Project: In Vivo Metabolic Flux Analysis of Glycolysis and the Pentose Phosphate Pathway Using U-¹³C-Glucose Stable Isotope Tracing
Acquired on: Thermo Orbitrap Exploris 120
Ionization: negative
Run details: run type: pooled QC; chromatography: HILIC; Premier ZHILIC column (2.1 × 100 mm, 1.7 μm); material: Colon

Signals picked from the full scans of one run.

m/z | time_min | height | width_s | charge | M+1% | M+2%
670.0780 | 5.48 | 2.0e5 | 2 | 1 | 32 | -
446.1063 | 5.48 | 1.1e5 | 2 | - | - | -
574.1939 | 5.48 | 1.1e5 | 3 | 2 | 44 | -
609.9904 | 5.48 | 8.9e4 | 2 | - | - | -
466.9996 | 5.48 | 8.6e4 | 4 | - | - | -
686.0521 | 5.48 | 8.6e4 | 4 | - | - | -
625.9647 | 5.48 | 8.6e4 | 2 | - | - | -
472.0630 | 5.48 | 7.4e4 | 2 | - | - | -
826.0448 | 5.48 | 6.2e4 | 2 | - | - | -
397.9792 | 5.48 | 6.1e4 | 2 | - | - | -
492.0284 | 5.48 | 5.6e4 | 2 | - | - | -
708.0328 | 5.48 | 4.2e4 | 1 | - | - | -
622.1512 | 5.48 | 4.1e4 | 2 | - | - | -
692.0575 | 5.48 | 3.6e4 | 1 | - | - | -
508.0024 | 5.48 | 2.4e4 | 1 | - | - | -
504.9559 | 5.48 | 2.3e4 | 2 | - | - | -
474.0588 | 5.48 | 2.3e4 | 1 | - | - | -
426.0118 | 5.49 | 1.7e5 | 2 | 1 | 9 | -
530.0691 | 5.49 | 1.5e5 | 3 | 1 | 13 | -
774.1132 | 5.49 | 6.0e4 | 3 | 1 | 29 | -
555.0614 | 5.49 | 4.5e4 | 3 | - | - | -
588.0741 | 5.49 | 4.4e4 | 2 | - | - | -
508.0707 | 5.49 | 4.2e4 | 3 | - | - | -
396.1145 | 5.49 | 3.4e4 | 3 | - | - | -
595.3211 | 5.49 | 2.8e4 | 5 | 1 | 39 | -
956.2665 | 5.49 | 2.7e4 | 3 | - | - | -
630.1186 | 5.50 | 2.0e4 | 2 | 1 | 19 | -
622.0692 | 5.51 | 5.0e4 | 4 | - | - | -
552.0534 | 5.51 | 3.7e4 | 4 | 1 | 22 | -
496.9716 | 5.52 | 3.4e4 | 2 | - | - | -
480.9973 | 5.52 | 3.0e4 | 2 | - | - | -
459.0154 | 5.52 | 2.7e4 | 2 | - | - | -
481.0139 | 5.52 | 6.6e4 | 3 | - | - | -
451.0407 | 5.52 | 2.7e4 | 2 | - | - | -
663.0851 | 5.52 | 2.3e4 | 3 | - | - | -
429.0580 | 5.53 | 2.5e5 | 3 | 1 | 12 | -
495.0300 | 5.54 | 1.4e5 | 2 | - | - | -
551.2205 | 5.54 | 1.1e5 | 3 | 1 | 27 | -
406.9141 | 5.54 | 1.0e5 | 2 | 1 | 25 | -
620.7732 | 5.54 | 5.3e4 | 7 | 2 | 62 | -
613.0561 | 5.54 | 4.8e4 | 3 | - | - | -
401.0018 | 5.54 | 3.5e4 | 2 | - | - | -
398.0471 | 5.54 | 2.1e4 | 2 | - | - | -
563.0786 | 5.55 | 2.7e5 | 2 | - | - | -
667.1249 | 5.55 | 2.0e5 | 2 | - | - | -
859.0827 | 5.55 | 1.7e5 | 2 | - | - | -
422.0253 | 5.55 | 1.6e5 | 2 | - | - | -
739.0630 | 5.55 | 1.4e5 | 2 | 1 | 15 | -
615.0491 | 5.55 | 1.4e5 | 2 | - | - | -
865.0904 | 5.55 | 1.1e5 | 2 | - | - | -
445.0197 | 5.55 | 1.0e5 | 2 | - | - | -
496.9915 | 5.55 | 9.6e4 | 2 | - | - | -
460.9794 | 5.55 | 8.5e4 | 2 | - | - | -
566.0645 | 5.55 | 7.5e4 | 3 | - | - | -
479.9486 | 5.55 | 6.6e4 | 2 | - | - | -
828.9880 | 5.55 | 5.4e4 | 2 | - | - | -
407.0272 | 5.55 | 5.3e4 | 4 | - | - | -
906.1354 | 5.55 | 4.9e4 | 3 | - | - | -
983.0946 | 5.55 | 4.4e4 | 2 | - | - | -
795.2539 | 5.55 | 4.4e4 | 2 | - | - | -
411.0586 | 5.55 | 3.9e4 | 3 | - | - | -
1005.0769 | 5.55 | 3.9e4 | 3 | - | - | -
572.0923 | 5.55 | 3.6e4 | 4 | - | - | -
717.0648 | 5.55 | 3.4e4 | 3 | - | - | -
401.0466 | 5.55 | 3.2e4 | 3 | - | - | -
950.2742 | 5.55 | 2.5e4 | 2 | - | - | -
681.1058 | 5.55 | 2.3e4 | 2 | - | - | -
568.9807 | 5.55 | 2.2e4 | 2 | - | - | -
455.0360 | 5.55 | 2.2e4 | 3 | - | - | -
427.0424 | 5.55 | 2.2e4 | 2 | - | - | -
591.0736 | 5.56 | 2.2e5 | 3 | 1 | 21 | -
606.0735 | 5.56 | 2.1e5 | 4 | - | - | -
619.1042 | 5.56 | 1.4e5 | 2 | - | - | -
546.9996 | 5.56 | 1.1e5 | 3 | 1 | 26 | -
813.0149 | 5.56 | 1.0e5 | 2 | - | - | -
1021.0504 | 5.56 | 8.8e4 | 2 | 1 | 28 | -
777.0214 | 5.56 | 7.5e4 | 3 | - | - | -
821.1171 | 5.56 | 6.9e4 | 2 | - | - | -
425.0386 | 5.56 | 5.9e4 | 3 | - | - | -
797.0418 | 5.56 | 5.8e4 | 2 | - | - | -
456.9921 | 5.56 | 5.6e4 | 2 | - | - | -
601.0391 | 5.56 | 5.4e4 | 2 | - | - | -
409.0429 | 5.56 | 5.1e4 | 3 | - | - | -
816.1271 | 5.56 | 4.8e4 | 2 | - | - | -
857.0917 | 5.56 | 4.6e4 | 3 | - | - | -
515.0018 | 5.56 | 3.9e4 | 3 | - | - | -
569.0795 | 5.56 | 3.3e4 | 2 | - | - | -
582.0394 | 5.56 | 3.1e4 | 3 | - | - | -
848.0576 | 5.56 | 2.7e4 | 2 | - | - | -
391.0326 | 5.56 | 2.5e4 | 4 | - | - | -
441.0695 | 5.56 | 2.1e4 | 3 | - | - | -
390.0884 | 5.57 | 2.7e5 | 2 | - | - | -
755.0402 | 5.57 | 2.5e5 | 2 | 1 | 23 | -
517.0720 | 5.57 | 2.5e5 | 2 | 1 | 16 | -
731.0966 | 5.57 | 1.9e5 | 2 | 1 | 27 | -
550.1102 | 5.57 | 1.7e5 | 3 | 1 | 23 | -
391.0898 | 5.57 | 1.7e5 | 2 | - | - | -
1041.0765 | 5.57 | 1.6e5 | 2 | 1 | 36 | -
807.0058 | 5.57 | 1.4e5 | 2 | 1 | 35 | 33
810.0993 | 5.57 | 1.3e5 | 3 | 1 | 24 | -
403.0101 | 5.57 | 1.0e5 | 2 | - | - | -
537.0119 | 5.57 | 9.8e4 | 2 | 1 | 30 | -
413.0250 | 5.57 | 9.7e4 | 3 | - | - | -
458.0380 | 5.57 | 9.0e4 | 3 | - | - | -
610.9928 | 5.57 | 8.6e4 | 2 | - | - | -
1032.0505 | 5.57 | 8.4e4 | 2 | 1 | 69 | -
459.0022 | 5.57 | 7.3e4 | 2 | - | - | -
1031.0487 | 5.57 | 6.8e4 | 2 | - | - | -
826.0742 | 5.57 | 6.7e4 | 2 | - | - | -
597.1075 | 5.57 | 6.6e4 | 2 | - | - | -
605.0921 | 5.57 | 6.5e4 | 2 | - | - | -
567.0629 | 5.57 | 6.4e4 | 3 | - | - | -
787.0164 | 5.57 | 6.2e4 | 2 | - | - | -
788.0147 | 5.57 | 5.5e4 | 2 | - | - | -
783.0886 | 5.57 | 5.2e4 | 2 | - | - | -
626.9664 | 5.57 | 5.2e4 | 2 | - | - | -
565.0465 | 5.57 | 4.9e4 | 2 | - | - | -
503.0571 | 5.57 | 4.7e4 | 2 | - | - | -
485.0466 | 5.57 | 4.7e4 | 2 | - | - | -
743.1641 | 5.57 | 4.7e4 | 2 | - | - | -
402.9194 | 5.57 | 4.6e4 | 2 | - | - | -
446.1062 | 5.57 | 4.4e4 | 2 | - | - | -
532.9895 | 5.57 | 4.3e4 | 2 | - | - | -
397.2262 | 5.57 | 3.9e4 | 4 | - | - | -
471.0306 | 5.57 | 3.7e4 | 2 | - | - | -
588.9840 | 5.57 | 3.6e4 | 2 | - | - | -
936.0724 | 5.57 | 3.5e4 | 2 | - | - | -
446.9231 | 5.57 | 3.4e4 | 2 | - | - | -
690.1404 | 5.57 | 3.3e4 | 2 | - | - | -
772.0019 | 5.57 | 3.2e4 | 3 | - | - | -
521.0151 | 5.57 | 2.7e4 | 2 | - | - | -
411.0944 | 5.57 | 2.5e4 | 3 | - | - | -
677.0054 | 5.57 | 2.3e4 | 2 | - | - | -
934.2801 | 5.57 | 2.2e4 | 2 | - | - | -
539.0524 | 5.57 | 2.1e4 | 2 | - | - | -
885.1977 | 5.57 | 1.7e5 | 2 | 1 | 28 | -
590.0905 | 5.57 | 7.5e4 | 3 | - | - | -
415.0408 | 5.57 | 7.0e4 | 3 | - | - | -
443.0399 | 5.57 | 6.9e4 | 2 | - | - | -
495.0473 | 5.57 | 6.2e4 | 2 | - | - | -
418.9358 | 5.57 | 4.6e4 | 2 | - | - | -
585.0306 | 5.57 | 4.5e4 | 3 | - | - | -
805.2012 | 5.57 | 4.0e4 | 1 | - | - | -
692.0367 | 5.57 | 3.9e4 | 4 | - | - | -
435.0547 | 5.57 | 2.9e4 | 2 | - | - | -
398.9814 | 5.57 | 2.9e4 | 2 | - | - | -
605.0048 | 5.57 | 2.6e4 | 3 | - | - | -
670.0572 | 5.57 | 2.4e4 | 4 | - | - | -
681.0591 | 5.57 | 2.3e4 | 3 | - | - | -
644.9753 | 5.58 | 2.5e5 | 1 | - | - | -
629.0019 | 5.58 | 2.4e5 | 1 | - | - | -
889.0079 | 5.58 | 2.1e5 | 1 | - | - | -
873.0338 | 5.58 | 1.9e5 | 1 | - | - | -
851.0505 | 5.58 | 1.4e5 | 1 | - | - | -
867.0222 | 5.58 | 1.3e5 | 2 | - | - | -
588.0745 | 5.58 | 1.0e5 | 2 | - | - | -
909.2480 | 5.58 | 9.1e4 | 2 | - | - | -
521.9824 | 5.58 | 5.5e4 | 8 | - | - | -
400.9716 | 5.58 | 4.8e4 | 2 | - | - | -
461.0508 | 5.58 | 4.5e4 | 2 | - | - | -
904.9800 | 5.58 | 4.0e4 | 2 | - | - | -
609.1285 | 5.58 | 3.7e4 | 6 | - | - | -
708.0114 | 5.58 | 2.1e4 | 4 | - | - | -
476.9373 | 5.59 | 1.8e5 | 1 | - | - | -
580.9224 | 5.59 | 1.5e5 | 1 | - | - | -
829.1110 | 5.59 | 1.2e5 | 1 | - | - | -
574.9069 | 5.59 | 1.2e5 | 1 | - | - | -
432.9697 | 5.59 | 9.6e4 | 9 | - | - | -
696.1655 | 5.59 | 5.6e4 | 2 | - | - | -
650.0649 | 5.59 | 2.8e4 | 2 | - | - | -
877.2937 | 5.59 | 2.5e4 | 5 | - | - | -
506.9826 | 5.59 | 2.2e4 | 3 | - | - | -
438.9809 | 5.60 | 2.2e5 | 2 | - | - | -
818.9853 | 5.60 | 8.3e4 | 3 | - | - | -
434.8648 | 5.60 | 6.0e4 | 2 | - | - | -
654.9949 | 5.60 | 5.8e4 | 2 | - | - | -
536.9572 | 5.60 | 5.1e4 | 2 | - | - | -
665.2137 | 5.60 | 5.0e4 | 5 | - | - | -
721.0083 | 5.60 | 4.6e4 | 2 | - | - | -
744.7653 | 5.60 | 4.4e4 | 2 | - | - | -
646.7873 | 5.60 | 4.2e4 | 2 | - | - | -
1014.9362 | 5.60 | 3.2e4 | 2 | - | - | -
630.8179 | 5.60 | 3.2e4 | 2 | - | - | -
760.0787 | 5.60 | 3.0e4 | 4 | - | - | -
450.1729 | 5.60 | 2.6e4 | 2 | - | - | -
902.9515 | 5.61 | 2.5e5 | 2 | - | - | -
634.7444 | 5.61 | 2.3e5 | 2 | - | - | -
452.8013 | 5.61 | 1.6e5 | 2 | - | - | -
803.0117 | 5.61 | 1.5e5 | 3 | 1 | 19 | -
498.8489 | 5.61 | 1.4e5 | 2 | - | - | -
691.0602 | 5.61 | 1.2e5 | 3 | - | - | -
705.0344 | 5.61 | 1.1e5 | 3 | - | - | -
428.8457 | 5.61 | 1.0e5 | 3 | - | - | -
596.8252 | 5.61 | 8.8e4 | 2 | - | - | -
900.9886 | 5.61 | 8.5e4 | 2 | - | - | -
412.8838 | 5.61 | 8.4e4 | 2 | - | - | -
534.8040 | 5.61 | 7.4e4 | 2 | - | - | -
916.9596 | 5.61 | 5.8e4 | 2 | - | - | -
548.8149 | 5.61 | 5.2e4 | 2 | - | - | -
532.8413 | 5.61 | 4.6e4 | 2 | - | - | -
998.9646 | 5.61 | 4.3e4 | 2 | - | - | -
446.8200 | 5.61 | 4.2e4 | 2 | - | - | -
593.0831 | 5.61 | 3.9e4 | 3 | - | - | -
789.0371 | 5.61 | 3.8e4 | 3 | - | - | -
556.7859 | 5.61 | 3.1e4 | 3 | - | - | -
447.8175 | 5.61 | 2.9e4 | 2 | - | - | -
861.1672 | 5.61 | 2.8e4 | 2 | - | - | -
448.9109 | 5.61 | 2.8e5 | 2 | - | - | -
763.1903 | 5.61 | 2.3e5 | 3 | 1 | 21 | -
732.7214 | 5.61 | 2.0e5 | 2 | - | - | -
586.8536 | 5.61 | 1.9e5 | 2 | - | - | -
554.7785 | 5.61 | 1.8e5 | 2 | - | - | -
976.9827 | 5.61 | 1.5e5 | 3 | - | - | -
418.8823 | 5.61 | 1.2e5 | 2 | - | - | -
652.7558 | 5.61 | 9.4e4 | 2 | - | - | -
416.0258 | 5.61 | 7.7e4 | 3 | - | - | -
526.8239 | 5.61 | 7.2e4 | 2 | - | - | -
547.1205 | 5.61 | 6.3e4 | 2 | - | - | -
474.8121 | 5.61 | 6.3e4 | 3 | - | - | -
964.3241 | 5.61 | 6.1e4 | 3 | - | - | -
1000.9282 | 5.61 | 6.0e4 | 2 | - | - | -
424.9662 | 5.61 | 5.9e4 | 2 | - | - | -
444.9528 | 5.61 | 5.6e4 | 3 | - | - | -
412.8673 | 5.61 | 5.2e4 | 2 | - | - | -
530.1724 | 5.61 | 4.2e4 | 2 | - | - | -
405.0728 | 5.62 | 5.8e4 | 2 | - | - | -
474.9023 | 5.62 | 3.3e4 | 2 | - | - | -
509.9877 | 5.63 | 2.5e5 | 2 | - | - | -
547.9446 | 5.63 | 2.1e5 | 3 | - | - | -
618.0841 | 5.63 | 1.2e5 | 3 | - | - | -
817.9290 | 5.63 | 1.1e5 | 2 | - | - | -
510.0242 | 5.63 | 1.0e5 | 3 | - | - | -
809.0912 | 5.63 | 9.6e4 | 3 | - | - | -
656.0401 | 5.63 | 8.3e4 | 3 | - | - | -
765.8797 | 5.63 | 8.1e4 | 3 | - | - | -
841.8734 | 5.63 | 6.2e4 | 2 | - | - | -
907.0703 | 5.63 | 5.9e4 | 2 | - | - | -
1012.1048 | 5.63 | 5.8e4 | 1 | - | - | -
915.9053 | 5.63 | 5.6e4 | 2 | - | - | -
607.9651 | 5.63 | 3.8e4 | 2 | - | - | -
937.8853 | 5.63 | 3.2e4 | 2 | - | - | -
677.8945 | 5.63 | 2.7e4 | 2 | - | - | -
711.1158 | 5.64 | 2.4e5 | 3 | 1 | 25 | -
743.8974 | 5.64 | 2.0e5 | 3 | 1 | 21 | -
749.0723 | 5.64 | 1.9e5 | 2 | - | - | -
719.9518 | 5.64 | 1.7e5 | 3 | - | - | -
741.9335 | 5.64 | 1.4e5 | 3 | - | - | -
831.0741 | 5.64 | 1.0e5 | 2 | - | - | -
565.9550 | 5.64 | 8.4e4 | 5 | - | - | -
486.0416 | 5.64 | 6.5e4 | 2 | - | - | -
667.9033 | 5.64 | 4.8e4 | 3 | - | - | -
520.1069 | 5.64 | 4.5e4 | 2 | - | - | -
757.9020 | 5.64 | 2.0e5 | 3 | - | - | -
717.1170 | 5.64 | 1.9e5 | 2 | - | - | -
973.0077 | 5.64 | 1.8e5 | 3 | 1 | 32 | -
951.0273 | 5.64 | 1.7e5 | 2 | - | - | -
733.0987 | 5.64 | 1.7e5 | 2 | 1 | 28 | -
855.8779 | 5.64 | 1.3e5 | 3 | - | - | -
815.0927 | 5.64 | 1.2e5 | 2 | - | - | -
463.9785 | 5.64 | 1.1e5 | 2 | - | - | -
665.9397 | 5.64 | 9.6e4 | 2 | - | - | -
1049.0070 | 5.64 | 9.5e4 | 4 | - | - | -
876.9942 | 5.64 | 9.1e4 | 3 | - | - | -
863.8543 | 5.64 | 5.6e4 | 3 | - | - | -
839.9099 | 5.64 | 5.5e4 | 3 | - | - | -
877.8630 | 5.64 | 4.5e4 | 3 | - | - | -
922.1368 | 5.65 | 1.1e5 | 2 | - | - | -
561.1679 | 5.65 | 8.9e4 | 6 | - | - | -
508.0122 | 5.65 | 8.1e4 | 2 | - | - | -
766.0170 | 5.65 | 7.7e4 | 3 | - | - | -
681.9117 | 5.65 | 6.2e4 | 2 | - | - | -
897.0151 | 5.65 | 5.7e4 | 2 | - | - | -
861.8911 | 5.65 | 4.6e4 | 2 | - | - | -
661.9311 | 5.65 | 3.4e4 | 2 | - | - | -
755.0736 | 5.66 | 1.9e5 | 2 | - | - | -
525.9470 | 5.66 | 1.4e5 | 3 | - | - | -
700.9806 | 5.67 | 2.2e5 | 2 | - | - | -
675.0120 | 5.67 | 7.5e4 | 3 | - | - | -
482.9611 | 5.67 | 5.8e4 | 6 | - | - | -
502.9184 | 5.67 | 1.5e5 | 2 | - | - | -
603.0022 | 5.67 | 1.2e5 | 3 | - | - | -
752.9464 | 5.67 | 9.2e4 | 2 | - | - | -
946.0703 | 5.67 | 8.2e4 | 2 | - | - | -
663.0839 | 5.68 | 2.5e5 | 2 | - | - | -
776.0836 | 5.68 | 2.2e5 | 2 | - | - | -
814.0379 | 5.68 | 1.3e5 | 2 | - | - | -
761.0579 | 5.68 | 6.3e4 | 2 | - | - | -
752.0573 | 5.69 | 2.6e5 | 2 | - | - | -
963.0940 | 5.69 | 1.5e5 | 2 | - | - | -
712.0661 | 5.69 | 1.5e5 | 2 | - | - | -
768.0300 | 5.69 | 1.4e5 | 2 | - | - | -
617.0154 | 5.69 | 1.3e5 | 3 | - | - | -
850.0340 | 5.69 | 1.2e5 | 2 | - | - | -
391.0315 | 5.69 | 9.9e4 | 3 | - | - | -
990.1005 | 5.69 | 8.6e4 | 2 | - | - | -
550.0226 | 5.69 | 7.9e4 | 2 | - | - | -
409.0424 | 5.70 | 2.5e5 | 2 | - | - | -
470.0574 | 5.70 | 2.1e5 | 2 | - | - | -
399.0458 | 5.70 | 2.1e5 | 2 | - | - | -
541.0233 | 5.70 | 1.9e5 | 3 | - | - | -
443.0458 | 5.70 | 1.7e5 | 3 | - | - | -
405.9817 | 5.70 | 1.4e5 | 4 | - | - | -
405.0796 | 5.70 | 1.2e5 | 2 | - | - | -
409.9531 | 5.70 | 9.1e4 | 2 | - | - | -
408.0455 | 5.70 | 6.5e4 | 1 | - | - | -
583.1976 | 5.71 | 2.2e5 | 4 | 2 | 46 | -
876.2487 | 5.71 | 8.8e4 | 2 | - | - | -
686.0505 | 5.71 | 5.8e4 | 1 | - | - | -
766.1071 | 5.71 | 2.7e4 | 2 | - | - | -
508.0139 | 5.71 | 2.5e4 | 2 | - | - | -
829.0394 | 5.71 | 1.1e5 | 1 | - | - | -
665.2134 | 5.71 | 1.1e5 | 3 | 1 | 24 | -
449.0240 | 5.71 | 9.9e4 | 1 | - | - | -
763.1901 | 5.71 | 9.7e4 | 2 | 1 | 27 | -
970.0578 | 5.71 | 8.3e4 | 2 | 2 | 69 | -
590.0440 | 5.71 | 7.4e4 | 1 | - | - | -
471.0067 | 5.71 | 4.9e4 | 1 | - | - | -
753.0454 | 5.71 | 4.2e4 | 1 | - | - | -
856.9987 | 5.72 | 1.3e5 | 3 | 1 | 14 | -
400.0410 | 5.72 | 1.0e5 | 2 | - | - | -
1013.1011 | 5.72 | 6.2e4 | 2 | 1 | 23 | -
780.0552 | 5.72 | 5.8e4 | 2 | - | - | -
774.1046 | 5.72 | 5.3e4 | 1 | - | - | -
574.9609 | 5.72 | 4.9e4 | 3 | - | - | -
633.0853 | 5.72 | 3.8e4 | 1 | - | - | -
956.5669 | 5.72 | 3.3e4 | 1 | - | - | -
921.0741 | 5.72 | 3.2e4 | 2 | - | - | -
639.0371 | 5.72 | 2.7e4 | 2 | - | - | -
426.0521 | 5.72 | 2.1e4 | 2 | - | - | -
704.0876 | 5.73 | 2.7e5 | 2 | - | - | -
520.0263 | 5.73 | 2.5e5 | 2 | - | - | -
618.0032 | 5.73 | 2.2e5 | 2 | 1 | 9 | -
806.2325 | 5.73 | 2.1e5 | 3 | 1 | 29 | 10
563.0682 | 5.73 | 1.8e5 | 2 | - | - | -
1041.0601 | 5.73 | 1.7e5 | 2 | - | - | -
422.0496 | 5.73 | 1.5e5 | 2 | - | - | -
986.1258 | 5.73 | 1.4e5 | 2 | - | - | -
476.9841 | 5.73 | 1.4e5 | 2 | - | - | -
683.0274 | 5.73 | 1.1e5 | 2 | - | - | -
711.1045 | 5.73 | 1.1e5 | 3 | 1 | 31 | -
998.0173 | 5.73 | 8.0e4 | 3 | - | - | -
566.1236 | 5.73 | 8.0e4 | 6 | 1 | 23 | -
867.0885 | 5.73 | 7.3e4 | 2 | - | - | -
937.9896 | 5.73 | 5.2e4 | 3 | - | - | -
416.9645 | 5.73 | 5.1e4 | 2 | - | - | -
585.0519 | 5.73 | 5.0e4 | 2 | - | - | -
742.0407 | 5.73 | 4.7e4 | 2 | - | - | -
823.0978 | 5.73 | 4.4e4 | 2 | - | - | -
630.2983 | 5.73 | 3.4e4 | 3 | - | - | -
543.9712 | 5.73 | 3.0e4 | 2 | - | - | -
435.9246 | 5.73 | 2.9e4 | 3 | - | - | -
577.7522 | 5.73 | 2.8e4 | 3 | 2 | 72 | -
1035.9676 | 5.73 | 2.8e4 | 2 | - | - | -
878.5193 | 5.73 | 2.7e4 | 2 | - | - | -
708.0616 | 5.73 | 2.4e4 | 2 | - | - | -
965.0642 | 5.74 | 1.4e5 | 2 | - | - | -
824.0464 | 5.74 | 1.2e5 | 2 | - | - | -
922.0206 | 5.74 | 8.9e4 | 3 | - | - | -
400.9897 | 5.74 | 8.7e4 | 3 | - | - | -
781.0043 | 5.74 | 8.5e4 | 3 | - | - | -
444.0323 | 5.74 | 8.1e4 | 2 | - | - | -
726.0700 | 5.74 | 7.8e4 | 2 | - | - | -
840.0171 | 5.74 | 7.6e4 | 2 | - | - | -
698.9991 | 5.74 | 7.6e4 | 2 | - | - | -
542.0102 | 5.74 | 7.5e4 | 3 | - | - | -
1019.9971 | 5.74 | 7.1e4 | 3 | - | - | -
796.9755 | 5.74 | 6.5e4 | 3 | - | - | -
466.0136 | 5.74 | 6.5e4 | 3 | - | - | -
1008.1073 | 5.74 | 6.3e4 | 2 | - | - | -
981.0335 | 5.74 | 6.0e4 | 2 | 1 | 30 | -
557.9783 | 5.74 | 5.5e4 | 3 | - | - | -
481.9887 | 5.74 | 5.0e4 | 2 | - | - | -
463.0629 | 5.74 | 4.8e4 | 2 | - | - | -
883.0594 | 5.74 | 4.5e4 | 2 | - | - | -
601.0208 | 5.74 | 4.2e4 | 2 | - | - | -
720.9831 | 5.74 | 4.1e4 | 2 | - | - | -
623.0052 | 5.74 | 4.0e4 | 2 | - | - | -
563.9915 | 5.74 | 3.9e4 | 4 | - | - | -
497.1013 | 5.74 | 3.7e4 | 2 | - | - | -
911.0291 | 5.74 | 3.3e4 | 2 | - | - | -
582.0735 | 5.74 | 2.9e4 | 3 | - | - | -
861.9982 | 5.74 | 2.8e4 | 2 | - | - | -
478.9678 | 5.74 | 2.8e4 | 3 | - | - | -
846.0283 | 5.74 | 2.6e4 | 2 | - | - | -
398.9430 | 5.74 | 2.6e4 | 2 | - | - | -
575.1426 | 5.74 | 2.6e4 | 2 | - | - | -
894.9505 | 5.74 | 2.5e4 | 3 | - | - | -
1003.0147 | 5.74 | 2.5e4 | 2 | - | - | -
500.9301 | 5.74 | 2.4e4 | 2 | - | - | -
420.9633 | 5.74 | 2.4e4 | 3 | - | - | -
987.0477 | 5.74 | 2.3e4 | 2 | - | - | -
849.0799 | 5.74 | 2.2e4 | 2 | - | - | -
764.0233 | 5.74 | 2.1e4 | 2 | - | - | -
639.9851 | 5.74 | 8.5e4 | 3 | - | - | -
589.0225 | 5.74 | 8.5e4 | 5 | - | - | -
422.9714 | 5.74 | 8.0e4 | 3 | - | - | -
439.0893 | 5.74 | 7.2e4 | 3 | 1 | 18 | -
485.0452 | 5.74 | 6.5e4 | 2 | - | - | -
438.9454 | 5.74 | 6.1e4 | 3 | - | - | -
391.0548 | 5.74 | 5.9e4 | 2 | - | - | -
